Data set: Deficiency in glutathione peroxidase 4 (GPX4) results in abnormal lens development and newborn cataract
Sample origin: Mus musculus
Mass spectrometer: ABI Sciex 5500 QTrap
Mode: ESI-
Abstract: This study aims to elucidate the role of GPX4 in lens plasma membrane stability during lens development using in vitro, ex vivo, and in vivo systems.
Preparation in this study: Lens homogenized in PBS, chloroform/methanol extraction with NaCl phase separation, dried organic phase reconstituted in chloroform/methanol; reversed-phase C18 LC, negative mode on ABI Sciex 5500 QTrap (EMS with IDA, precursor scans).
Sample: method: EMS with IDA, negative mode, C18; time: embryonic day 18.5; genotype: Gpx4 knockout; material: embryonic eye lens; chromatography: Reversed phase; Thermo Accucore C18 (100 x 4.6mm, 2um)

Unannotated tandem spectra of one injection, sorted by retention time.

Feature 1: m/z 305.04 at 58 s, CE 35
116.29 18
154.28 33
156.26 26
162.27 19
178.37 45
180.58 23
186.12 15
198.41 11
200.04 10
204.61 19
216.35 83
220.33 100
221.90 10
224.88 13
240.38 42
242.28 17
244.39 73
256.41 19
260.31 12
264.24 56
284.46 63
286.38 14

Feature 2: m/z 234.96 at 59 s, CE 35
108.32 21
126.05 10
130.35 25
132.21 11
134.17 87
136.23 26
142.50 16
150.41 33
170.40 13
171.03 15
171.49 44
172.43 23
174.65 11
194.39 33
214.46 97
216.29 100
235.17 39

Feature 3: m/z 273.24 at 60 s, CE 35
140.30 25
142.14 19
164.52 15
166.45 50
168.36 55
170.28 66
170.93 16
180.52 49
184.14 14
188.66 30
192.50 19
204.37 21
206.24 15
208.48 42
210.38 22
212.40 22
226.40 26
228.33 55
232.33 100
233.02 23
252.25 73
254.28 15

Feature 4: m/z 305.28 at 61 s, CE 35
111.97 6
128.11 9
132.22 32
152.35 29
154.24 47
160.32 11
178.54 18
180.41 35
190.57 22
198.24 9
200.26 37
202.28 24
216.29 65
220.54 100
224.39 37
240.49 30
244.43 67
264.38 49
276.11 15
284.38 45
286.32 8
305.16 10

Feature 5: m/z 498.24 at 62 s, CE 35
171.35 16
198.40 11
220.46 10
305.54 12
310.09 10
313.43 25
324.60 100
325.46 15
329.53 32
333.39 30
334.45 12
339.41 14
367.62 11
373.35 19
411.24 13
417.39 19
434.15 17
437.28 11
457.52 18
477.42 13
480.25 9
498.46 14

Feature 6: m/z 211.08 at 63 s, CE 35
116.22 31
118.56 6
122.32 42
126.44 10
128.39 13
138.24 11
142.35 6
146.30 23
154.19 16
154.92 6
155.43 13
156.20 4
164.37 6
166.30 52
167.20 4
170.32 75
172.38 99
182.32 24
183.12 12
190.24 100
191.21 4
192.20 10

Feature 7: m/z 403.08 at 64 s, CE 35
163.96 16
180.45 13
204.61 16
214.44 15
248.43 21
254.39 15
256.25 18
258.47 22
274.32 22
278.37 15
298.22 100
302.55 28
310.15 14
314.50 48
316.33 77
322.34 39
336.52 13
342.40 30
344.53 12
362.37 61
382.45 91
384.36 47

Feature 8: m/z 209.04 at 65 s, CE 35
112.07 8
120.26 7
140.20 7
144.45 55
146.12 14
160.27 10
162.38 14
164.41 20
168.15 11
172.57 100
173.26 6
180.18 3
188.22 34
208.69 82

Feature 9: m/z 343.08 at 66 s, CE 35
112.22 13
116.02 11
144.35 17
152.14 8
198.40 10
210.12 12
214.42 19
230.57 18
234.41 18
238.43 11
256.07 27
266.41 8
282.28 25
284.22 8
296.48 11
297.98 20
299.40 7
302.45 75
314.28 8
322.43 100
323.34 8
324.46 43

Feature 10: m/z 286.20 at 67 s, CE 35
112.28 100
171.26 7
232.45 8

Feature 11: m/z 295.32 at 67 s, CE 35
123.14 21
142.56 38
146.20 26
164.30 26
170.38 11
178.80 38
182.17 38
186.41 13
190.01 13
190.50 11
210.42 49
212.69 21
214.34 11
228.24 9
230.33 30
232.88 51
234.40 70
246.44 23
247.22 9
254.48 100
274.48 62
276.14 23

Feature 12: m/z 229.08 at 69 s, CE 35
122.37 10
124.24 20
140.54 31
142.35 33
144.34 18
156.36 14
158.26 14
160.30 20
164.26 18
166.43 24
168.48 11
178.23 11
180.22 47
181.20 4
182.35 48
184.39 29
188.31 33
200.99 5
208.39 100
210.04 5

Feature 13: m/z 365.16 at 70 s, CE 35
172.32 16
196.67 10
200.30 11
212.43 17
221.04 11
232.61 14
234.39 17
242.24 11
254.29 18
260.45 22
274.16 35
278.52 20
284.49 10
292.29 100
300.57 21
304.38 70
305.52 21
316.34 35
318.57 17
324.53 40
344.44 66
346.46 29

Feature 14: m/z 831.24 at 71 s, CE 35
320.39 73
326.51 60
328.46 62
330.48 56
350.42 52
362.61 42
368.52 100
374.40 37
382.68 35
388.34 54
404.42 50
414.48 52
442.40 37
464.41 67
488.76 35
500.39 60
506.45 42
544.57 69
626.63 79
646.58 40
766.74 46
810.90 38

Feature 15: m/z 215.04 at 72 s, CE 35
155.37 18
156.46 100
157.25 64
194.39 10

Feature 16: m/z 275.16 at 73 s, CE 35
120.31 23
140.22 17
142.29 11
162.49 28
166.56 21
169.55 17
170.39 17
179.22 2
186.44 10
186.82 6
190.28 17
194.40 11
204.30 10
214.33 46
226.44 15
231.20 10
232.04 12
234.43 44
245.79 10
254.51 100
256.75 7
275.50 15

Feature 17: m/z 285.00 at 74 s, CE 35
116.20 18
136.07 10
136.85 18
152.24 13
156.31 12
166.40 10
180.46 36
182.51 10
183.17 24
184.93 15
194.33 10
202.46 22
210.53 10
216.38 23
220.53 35
222.28 12
224.29 20
226.66 14
238.44 17
244.15 100
257.76 13
264.42 51

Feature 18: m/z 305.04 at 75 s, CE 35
132.11 7
154.39 64
174.36 22
180.39 35
192.37 32
198.24 10
200.42 40
204.38 18
208.40 15
212.27 13
216.35 53
220.41 75
224.40 21
236.31 19
240.29 14
240.84 14
244.35 100
256.25 24
258.26 7
260.42 20
264.46 68
284.40 67

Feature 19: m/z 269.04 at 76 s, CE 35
112.00 2
116.24 12
132.30 7
140.30 5
145.20 10
152.40 8
160.14 10
164.26 62
180.49 25
182.33 18
188.44 19
204.40 21
206.50 11
208.67 11
220.33 16
224.28 7
228.33 36
240.21 6
248.32 100
269.15 13

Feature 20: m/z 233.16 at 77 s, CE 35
110.14 2
130.34 3
132.21 3
134.13 3
148.08 6
164.22 4
172.80 11
186.37 6
187.06 5
196.30 6
212.65 6
214.29 100
215.46 7

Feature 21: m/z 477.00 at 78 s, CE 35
210.72 24
306.46 23
312.45 39
314.34 31
324.39 24
326.41 28
328.48 23
332.52 62
334.38 43
350.44 39
354.24 62
356.51 81
368.41 51
370.34 25
372.35 35
388.50 25
390.72 22
396.59 33
412.30 50
416.35 72
436.37 100
456.47 86

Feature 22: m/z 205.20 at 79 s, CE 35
116.38 36
120.12 66
122.22 14
135.98 19
136.39 27
140.38 89
144.32 9
160.24 41
160.80 20
161.38 23
164.32 100
176.19 7
177.56 12
183.91 11
184.40 73
186.09 8
186.89 14
205.39 39

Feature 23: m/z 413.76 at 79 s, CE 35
156.35 11
158.39 15
171.18 14
176.64 38
199.45 13
222.21 38
240.72 13
241.56 25
273.27 11
289.38 17
296.25 31
309.37 27
315.12 13
323.67 21
329.47 42
345.46 14
353.66 28
354.55 17
366.60 13
373.28 58
393.43 44
395.41 100

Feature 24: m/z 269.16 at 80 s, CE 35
116.40 24
128.28 11
144.24 12
164.19 22
164.73 34
170.29 13
174.09 3
180.53 43
184.37 46
188.43 46
196.36 14
204.26 14
206.49 18
208.22 21
220.40 27
223.75 10
224.43 67
228.52 91
240.30 16
248.37 100
250.29 17
269.41 21

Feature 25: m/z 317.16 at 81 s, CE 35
164.53 27
168.93 22
180.24 27
186.47 25
188.50 31
192.47 94
204.32 24
208.53 27
210.50 34
212.48 75
214.32 65
228.43 46
232.33 100
234.14 33
248.33 39
252.42 53
256.29 56
270.53 30
276.30 100
288.18 25
296.26 90
298.26 25

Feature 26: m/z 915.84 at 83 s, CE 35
322.32 27
338.42 27
346.58 18
360.50 18
406.75 55
415.52 36
431.04 82
433.25 100
460.38 82
479.36 23
529.95 68
551.37 27
567.70 23
569.48 23
597.84 95
636.53 27
647.45 27
723.50 45
755.70 36
791.67 86
835.90 55
861.40 23

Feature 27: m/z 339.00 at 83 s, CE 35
140.58 12
162.56 42
186.36 12
202.44 22
207.17 12
214.27 44
226.71 12
230.60 12
232.33 24
234.26 15
235.09 14
250.32 13
252.69 20
254.46 21
258.38 14
270.22 16
276.36 11
292.06 10
298.18 92
318.50 100
319.71 15
320.60 10

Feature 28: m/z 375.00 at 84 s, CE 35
160.44 12
172.32 7
182.52 6
220.29 6
230.30 14
248.62 9
250.12 10
266.17 14
270.37 27
288.46 9
290.20 10
294.46 9
304.34 8
306.53 24
310.43 21
314.52 41
326.29 10
334.32 100
336.37 12
346.20 17
354.38 79
356.29 36

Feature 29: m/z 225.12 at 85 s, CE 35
116.21 10
120.27 5
136.31 4
148.58 3
156.25 3
160.62 18
164.38 18
178.64 2
180.51 23
182.58 11
184.27 11
204.33 100
206.48 8
225.24 14

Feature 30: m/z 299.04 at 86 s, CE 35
154.27 20
155.37 15
166.64 11
170.34 24
174.53 20
182.22 18
184.33 12
192.33 21
194.33 42
196.37 74
197.18 15
200.13 17
210.33 31
214.34 53
218.32 16
230.43 11
232.19 17
234.25 31
238.35 100
250.92 11
258.34 26
278.48 48

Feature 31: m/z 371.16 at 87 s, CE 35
108.15 2
154.08 6
202.47 2
216.36 3
218.95 3
226.14 3
260.24 3
262.20 3
264.48 6
266.31 8
282.58 3
310.35 20
311.40 2
312.30 2
322.48 2
324.48 6
330.39 12
350.40 16
352.29 100
353.30 13

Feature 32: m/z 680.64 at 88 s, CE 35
344.64 18
346.44 26
362.28 16
370.36 28
382.50 21
392.61 28
410.42 21
420.64 19
432.48 18
446.28 21
452.52 18
456.65 21
468.43 37
472.31 21
474.50 20
476.39 44
478.40 21
540.72 18
600.58 18
640.58 42
660.68 26
680.65 100

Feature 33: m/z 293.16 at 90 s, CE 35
112.15 11
119.13 5
148.22 8
166.38 6
174.21 24
188.30 6
191.16 30
192.45 25
204.35 10
208.26 16
208.74 6
212.27 13
224.36 40
228.14 19
232.52 100
235.80 14
236.44 8
246.36 6
248.66 65
252.55 16
272.04 57
274.32 14

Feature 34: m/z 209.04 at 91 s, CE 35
118.55 3
144.28 2
149.99 2
156.45 4
164.00 4
172.51 100
180.60 3

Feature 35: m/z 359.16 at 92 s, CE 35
154.10 14
154.82 12
182.42 10
186.62 19
203.16 12
205.31 26
222.33 26
250.86 15
254.33 58
268.54 22
294.51 12
296.76 23
298.56 42
310.62 17
312.61 12
314.52 12
318.36 100
330.49 15
338.43 89
339.86 15
340.42 21
359.43 24

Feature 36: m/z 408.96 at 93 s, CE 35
180.45 14
212.17 62
214.00 24
215.33 14
216.43 17
222.50 14
234.71 29
244.52 21
300.40 16
304.44 99
308.39 17
316.32 14
320.53 28
321.84 14
324.40 31
328.45 43
331.56 14
340.48 18
348.39 65
368.36 95
388.32 100
390.54 16

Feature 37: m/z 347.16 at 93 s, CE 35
112.01 12
133.79 8
142.14 5
150.33 9
152.20 35
170.17 8
194.64 9
196.20 5
210.17 100
211.20 30
218.23 10
220.38 29
238.08 14
274.21 9
278.27 41
282.42 14
286.33 53
298.32 47
300.47 33
304.46 5
306.26 88
326.63 37

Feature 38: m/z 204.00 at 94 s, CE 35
123.03 35
135.41 30
141.33 48
150.15 78
155.37 35
157.34 39
158.02 43
167.25 13
168.88 100
183.36 52

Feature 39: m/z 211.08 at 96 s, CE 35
102.36 3
116.52 2
122.25 3
142.32 8
144.33 4
152.16 3
152.78 6
155.52 8
156.29 3
166.30 15
170.47 9
172.42 100
174.24 7
181.94 4
190.45 13

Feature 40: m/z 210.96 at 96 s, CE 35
142.33 11
148.30 2
152.18 3
155.28 3
156.34 31
164.64 4
166.54 15
171.18 3
172.43 100
173.08 17
192.39 7

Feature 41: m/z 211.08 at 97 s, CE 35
108.40 3
114.27 5
130.51 4
142.26 4
146.28 3
155.39 9
156.53 6
157.52 4
162.37 4
164.53 4
166.19 7
170.30 15
172.35 100
180.42 5
190.44 17
192.40 4

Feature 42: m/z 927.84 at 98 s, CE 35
149.66 13
330.54 11
346.44 21
390.30 26
531.58 100
534.54 5
535.55 37
565.62 11
655.62 5
659.67 8
663.90 5
703.80 39

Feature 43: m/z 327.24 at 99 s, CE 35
107.25 10
152.20 18
178.50 10
190.55 22
202.44 11
212.32 13
218.39 13
220.36 13
226.48 11
240.14 8
242.41 39
246.33 13
254.46 15
262.38 18
266.00 6
266.73 35
280.38 11
282.58 16
286.45 24
298.34 6
306.28 100
307.69 24

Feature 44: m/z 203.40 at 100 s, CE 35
113.26 5
114.36 11
128.21 3
129.47 4
140.39 19
156.29 6
157.30 25
158.37 100
159.15 3
185.34 3
203.53 11

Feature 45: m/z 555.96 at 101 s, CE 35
258.39 7
278.25 9
298.46 34
307.42 9
327.59 20
328.20 8
351.45 11
371.96 30
383.36 35
389.47 11
391.18 10
405.66 10
411.38 12
428.44 8
431.39 42
451.21 25
454.46 9
475.45 13
491.40 11
495.50 33
535.69 12
555.72 100

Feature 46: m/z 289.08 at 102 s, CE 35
114.48 27
144.48 29
154.35 73
157.32 34
172.13 19
173.21 16
182.34 32
184.32 32
198.42 45
202.28 45
204.36 85
206.42 31
210.48 29
218.04 27
220.84 31
224.38 53
240.27 18
242.58 27
248.42 100
250.39 50
268.32 82
270.16 18

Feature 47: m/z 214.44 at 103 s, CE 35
130.44 5
155.40 100
156.36 12
157.31 8
214.46 44

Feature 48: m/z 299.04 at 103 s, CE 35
196.46 20
214.16 11
238.36 36
299.35 100

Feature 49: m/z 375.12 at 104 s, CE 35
112.32 20
171.36 47
174.21 14
190.14 8
198.51 7
202.24 9
208.27 8
232.77 8
242.40 15
244.52 16
250.19 16
270.51 8
286.59 8
290.40 11
306.24 8
310.68 14
314.45 51
328.38 10
330.37 15
334.45 59
354.53 100
356.41 24

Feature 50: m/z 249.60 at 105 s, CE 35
113.39 3
155.45 4
156.30 3
203.55 4
213.49 100
249.35 8

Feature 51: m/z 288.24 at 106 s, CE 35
107.40 15
114.22 65
117.04 8
132.27 100
133.44 94
163.47 20
168.94 20
171.49 67
172.11 21
172.66 18
174.69 14
179.85 8
183.56 15
192.24 14
196.98 12
223.21 26
227.37 26
241.60 85
243.51 23
247.56 9
269.37 18
288.44 40

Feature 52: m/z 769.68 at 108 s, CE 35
268.54 31
372.72 26
376.40 14
378.39 29
392.61 23
416.30 14
453.58 14
457.35 23
465.46 26
469.51 34
495.66 34
497.40 69
525.30 17
541.44 63
565.51 17
645.51 74
649.75 17
689.76 17
729.84 23
731.70 51
749.60 46
769.66 100

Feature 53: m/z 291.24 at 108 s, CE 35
120.24 10
154.29 8
166.25 37
170.34 15
180.26 25
182.28 8
186.26 100
187.17 9
204.37 23
206.40 46
208.38 23
210.56 47
226.20 8
226.82 8
230.22 23
242.48 9
246.23 23
247.21 10
250.35 34
262.45 9
270.31 58
272.47 20

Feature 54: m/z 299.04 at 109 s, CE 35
222.81 12
238.21 14
252.48 18
299.29 100

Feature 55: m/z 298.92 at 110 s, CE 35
153.99 12
230.21 10
238.43 47
278.56 41
299.24 100

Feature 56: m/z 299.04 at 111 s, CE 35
174.22 13
196.38 36
230.29 7
278.20 13
282.24 7
299.24 100

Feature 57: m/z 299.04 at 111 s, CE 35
228.36 23
299.38 100

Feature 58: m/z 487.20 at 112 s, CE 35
118.38 17
171.30 7
266.64 9
268.39 100
269.34 54
302.53 38
312.46 20
320.32 14
322.35 40
330.30 13
340.37 16
342.17 28
342.48 17
344.40 18
362.27 8
363.03 9
366.33 44
375.60 13
406.38 21
426.48 41
446.30 11
466.33 27

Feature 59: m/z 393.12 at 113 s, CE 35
104.30 11
170.38 8
172.53 11
224.40 11
228.50 11
250.77 11
268.24 9
302.49 9
304.44 24
306.47 26
308.30 46
309.59 8
312.35 26
322.29 9
324.35 20
326.40 10
328.24 16
332.45 37
348.42 15
352.57 44
372.46 100
374.48 26

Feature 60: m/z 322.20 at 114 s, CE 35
112.11 6
147.21 29
148.41 17
150.24 17
178.29 17
184.50 17
194.64 31
195.30 17
195.78 8
199.32 25
233.39 29
234.27 6
237.46 48
257.15 15
261.50 21
274.85 12
275.52 44
281.40 25
301.52 42
303.38 100
304.21 21
322.40 71
